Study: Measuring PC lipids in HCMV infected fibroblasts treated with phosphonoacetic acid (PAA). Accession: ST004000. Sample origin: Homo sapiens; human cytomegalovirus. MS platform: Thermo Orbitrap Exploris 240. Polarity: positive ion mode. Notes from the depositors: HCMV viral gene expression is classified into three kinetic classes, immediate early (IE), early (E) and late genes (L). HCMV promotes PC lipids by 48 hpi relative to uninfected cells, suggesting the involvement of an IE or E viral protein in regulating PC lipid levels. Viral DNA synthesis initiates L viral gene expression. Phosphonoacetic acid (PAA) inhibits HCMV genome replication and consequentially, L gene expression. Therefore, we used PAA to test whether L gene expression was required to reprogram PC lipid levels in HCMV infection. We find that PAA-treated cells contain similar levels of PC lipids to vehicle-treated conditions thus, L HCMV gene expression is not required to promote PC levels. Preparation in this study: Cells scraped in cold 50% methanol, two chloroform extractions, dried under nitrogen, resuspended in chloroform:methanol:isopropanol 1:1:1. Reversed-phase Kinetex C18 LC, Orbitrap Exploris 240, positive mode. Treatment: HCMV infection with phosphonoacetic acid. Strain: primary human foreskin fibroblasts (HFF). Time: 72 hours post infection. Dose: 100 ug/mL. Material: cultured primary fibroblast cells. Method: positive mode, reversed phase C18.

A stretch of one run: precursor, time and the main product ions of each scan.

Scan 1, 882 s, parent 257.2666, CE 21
S (30-100%): 257.2669 | W (0-10%): 195.0122, 196.0055, 166.1239, 100.9171, 101.9613, 58.9932

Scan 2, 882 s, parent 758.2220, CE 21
S (30-100%): 758.2216 | M (10-30%): 299.0615, 281.0507, 503.1067, 355.0689, 359.0279, 429.0894, 415.0360, 149.0448 | W (0-10%): 341.0187, 225.0435, 221.0842, 239.0955, 199.9411, 167.0557, 564.3603, 307.0993, 359.0043, 185.8780, 592.3430, 94.8701, 395.6830, 583.8504, 496.0479, 102.8955, 114.8962, 234.2159

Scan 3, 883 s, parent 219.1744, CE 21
S (30-100%): 219.1743 | W (0-10%): 177.0904, 166.0106, 154.0847

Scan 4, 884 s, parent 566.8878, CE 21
S (30-100%): 158.9639, 282.2795, 430.9147, 299.3061, 310.3101, 311.3128, 309.3277, 300.3091, 283.2826, 79.9279, 327.3373, 60.9757, 109.9424 | M (10-30%): 357.8437

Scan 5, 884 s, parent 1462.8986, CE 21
S (30-100%): 1462.9025, 355.0703, 221.0845 | M (10-30%): 429.0876, 299.0617, 281.0506, 225.0423, 202.0898, 285.0088, 356.0701 | W (0-10%): 341.0168, 295.1036, 1369.7494, 301.7793, 1071.4166, 559.5256, 1292.1251, 342.1696, 931.6428, 503.1148, 227.0362, 850.8392

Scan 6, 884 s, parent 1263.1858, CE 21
S (30-100%): 1191.9301, 328.9154, 645.6570, 551.5244

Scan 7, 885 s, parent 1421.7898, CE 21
S (30-100%): 1314.9993, 1133.1477, 346.9077, 978.8726, 1317.1082, 432.1829, 203.1377, 376.7684, 718.4354, 1122.4160, 307.8323, 340.9576

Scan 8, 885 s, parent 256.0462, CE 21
S (30-100%): 256.0461, 194.0092 | W (0-10%): 125.1072

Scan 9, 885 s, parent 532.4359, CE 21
S (30-100%): 142.1227, 518.4508 | M (10-30%): 156.0997, 70.9229, 66.8998, 360.9319, 101.0363, 363.1189

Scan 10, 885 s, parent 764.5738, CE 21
S (30-100%): 102.1277, 764.5740 | W (0-10%): 663.4533

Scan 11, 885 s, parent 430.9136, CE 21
S (30-100%): 158.9639 | M (10-30%): 430.9153, 64.9774, 60.0808 | W (0-10%): 311.2940, 419.2219, 302.7951, 127.0424, 177.2256, 55.9040, 52.0333

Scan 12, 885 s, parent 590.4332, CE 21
S (30-100%): 102.1277 | M (10-30%): 590.4260, 116.8771, 318.9937, 78.0692

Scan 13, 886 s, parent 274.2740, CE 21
S (30-100%): 274.2741 | W (0-10%): 106.0241, 233.1762

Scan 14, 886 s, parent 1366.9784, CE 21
S (30-100%): 1159.5162, 378.6427, 674.7036, 342.0045, 202.6635, 222.6701, 292.4909, 205.2839, 303.3811

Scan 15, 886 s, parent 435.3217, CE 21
S (30-100%): 435.3260 | M (10-30%): 119.0455, 221.8568, 147.8596, 69.9745

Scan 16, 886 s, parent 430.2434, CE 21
S (30-100%): 158.9641, 430.2433 | M (10-30%): 60.0809 | W (0-10%): 64.9775, 311.2931, 360.0294, 210.9514, 406.8406, 233.9627, 55.0695, 98.9848, 261.0850, 71.9826

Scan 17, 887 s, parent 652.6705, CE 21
S (30-100%): 88.1120, 652.6698 | M (10-30%): 565.5674 | W (0-10%): 434.3872, 360.1924, 346.9566, 368.9489, 369.7133, 165.9274, 146.9678, 136.8913, 81.0477, 153.1117

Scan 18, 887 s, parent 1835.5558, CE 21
S (30-100%): 1646.2913, 828.1624, 343.6992, 661.0189, 193.5704, 291.0700, 638.8573, 491.1619, 169.1983

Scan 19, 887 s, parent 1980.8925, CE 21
S (30-100%): 444.0240, 959.5861, 1782.1079, 254.2945, 177.0186, 1792.4358, 864.0797, 837.7736, 904.2974, 443.5447, 206.3512, 305.3100

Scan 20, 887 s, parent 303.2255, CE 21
S (30-100%): 102.1277 | W (0-10%): 185.9265, 80.0813, 70.0470, 61.0936, 193.1435

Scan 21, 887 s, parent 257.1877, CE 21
S (30-100%): 257.1876 | W (0-10%): 195.0129, 134.8924

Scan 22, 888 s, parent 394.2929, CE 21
S (30-100%): 209.1171, 152.0312, 150.0268, 380.6862, 54.8971, 149.0235, 273.7909, 196.2339, 249.9398, 111.9137, 52.9943, 118.0603

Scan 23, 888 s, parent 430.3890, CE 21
S (30-100%): 158.9640 | M (10-30%): 60.0809, 64.9775 | W (0-10%): 430.3871, 360.0290, 208.9527, 336.7410, 282.7439, 57.0588, 188.8013, 172.1362

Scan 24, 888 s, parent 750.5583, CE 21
S (30-100%): 88.1120, 750.5580 | W (0-10%): 607.3905, 663.4521

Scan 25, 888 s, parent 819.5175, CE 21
S (30-100%): 156.1746, 616.2731, 354.7023, 86.9772, 252.9168

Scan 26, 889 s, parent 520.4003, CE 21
S (30-100%): 106.9535, 102.1277, 133.0857, 437.8756, 186.0091, 213.1976

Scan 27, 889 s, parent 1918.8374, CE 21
S (30-100%): 754.9630, 333.2817, 938.8002, 291.8770, 850.6319, 625.1219

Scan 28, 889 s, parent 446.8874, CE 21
S (30-100%): 174.9379, 149.0232, 167.0339, 363.9259, 196.1676, 292.7234

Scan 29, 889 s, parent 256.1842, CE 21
S (30-100%): 256.1840 | W (0-10%): 194.0093, 125.1072

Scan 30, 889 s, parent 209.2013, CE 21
S (30-100%): 209.2010 | W (0-10%): 149.0233, 167.0337

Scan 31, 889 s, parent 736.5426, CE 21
S (30-100%): 736.5419 | M (10-30%): 663.4512, 607.3912 | W (0-10%): 551.3289, 202.0897, 495.2650, 102.1276, 200.2269, 481.3022, 453.6535, 359.0016, 161.8711, 81.0538, 391.2355

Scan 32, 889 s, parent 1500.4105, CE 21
S (30-100%): 1500.4073, 355.0699 | M (10-30%): 221.0849, 299.0616, 429.0884, 356.0696, 225.0431, 281.0513 | W (0-10%): 341.0170, 359.0285, 239.0952, 295.1041, 430.0892, 357.0680, 300.0622, 246.4977, 223.5897, 212.3349

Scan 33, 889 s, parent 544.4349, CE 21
S (30-100%): 227.0842, 102.1280, 153.0550, 100.9070, 403.4639, 69.0724, 258.9279, 61.0120

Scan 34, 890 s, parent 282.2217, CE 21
S (30-100%): 282.2218 | W (0-10%): 102.1306, 132.0421, 125.8308, 252.9475

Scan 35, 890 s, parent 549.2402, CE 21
S (30-100%): 413.2655, 254.7159, 210.9043, 340.7469, 64.9655, 266.2669

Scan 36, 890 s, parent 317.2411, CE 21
S (30-100%): 102.1278 | W (0-10%): 96.9596, 131.0957, 102.0850, 51.0564, 194.0124, 92.1093, 145.1763, 190.0377

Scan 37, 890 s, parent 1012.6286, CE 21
S (30-100%): 625.1115, 875.9949, 430.4816, 346.9283, 111.9898

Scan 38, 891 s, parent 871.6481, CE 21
S (30-100%): 209.2011 | M (10-30%): 461.5094, 564.0792 | W (0-10%): 211.9268, 551.7407, 138.8575, 427.1933, 497.2288, 176.1530, 626.0711, 211.0016, 487.2576

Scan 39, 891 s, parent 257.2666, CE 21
S (30-100%): 257.2669 | W (0-10%): 195.0121, 196.0049, 243.9859, 87.0181, 89.9156, 91.8868, 88.8797, 53.9093

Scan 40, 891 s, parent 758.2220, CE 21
S (30-100%): 758.2217 | M (10-30%): 299.0613, 359.0290, 281.0507, 429.0874, 355.0705 | W (0-10%): 415.0359, 503.1070, 149.0450, 221.0841, 225.0431, 341.0174, 239.0952, 167.0556, 308.1294, 475.0015, 80.9386, 474.1860, 226.2767, 641.7064, 490.6512, 562.7504, 359.3236, 217.0386, 451.1273

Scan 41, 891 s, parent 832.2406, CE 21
S (30-100%): 832.2379, 355.0699 | M (10-30%): 221.0845, 299.0618, 415.0357 | W (0-10%): 239.0949, 429.0892, 225.0431, 281.0511, 356.0691, 158.9641, 532.6602, 226.9715, 168.1747, 498.2216, 378.8978, 746.9727, 297.3593

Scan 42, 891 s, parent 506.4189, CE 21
S (30-100%): 116.1068, 102.1278, 396.2681, 148.1135, 230.2482, 82.0334, 185.8716, 60.9151, 333.9028

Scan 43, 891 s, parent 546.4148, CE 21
S (30-100%): 156.1382, 80.9479, 80.0082

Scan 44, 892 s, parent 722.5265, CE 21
S (30-100%): 722.5268, 663.4532 | M (10-30%): 607.3914, 551.3266, 495.2679 | W (0-10%): 141.8905, 324.3859, 642.8704, 102.0886, 158.9648, 423.8420, 465.8671

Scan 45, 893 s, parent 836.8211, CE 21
S (30-100%): 369.3517 | W (0-10%): 174.1489, 136.9204, 278.3022, 116.1537, 185.1422, 543.8205, 409.3727, 161.2020, 369.2010

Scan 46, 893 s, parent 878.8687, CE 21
S (30-100%): 307.1340, 430.3886, 214.9638, 507.3586, 171.0753, 244.2047, 249.9986

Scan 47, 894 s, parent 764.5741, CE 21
S (30-100%): 102.1276, 764.5738 | W (0-10%): 607.3914, 663.4521

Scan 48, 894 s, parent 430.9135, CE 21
S (30-100%): 158.9640 | M (10-30%): 430.9161, 64.9775 | W (0-10%): 60.0808, 98.9842, 237.8690, 305.6895, 318.8974

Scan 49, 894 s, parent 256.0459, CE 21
S (30-100%): 256.0461, 194.0093 | W (0-10%): 125.1074, 88.0757

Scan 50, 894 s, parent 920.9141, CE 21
S (30-100%): 102.1277 | M (10-30%): 555.9720, 189.2914, 220.6184

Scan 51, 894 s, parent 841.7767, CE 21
S (30-100%): 841.7765 | W (0-10%): 202.0897, 473.4330, 689.0483, 134.8234, 308.8526, 745.7513, 135.8219, 145.1250, 261.9918
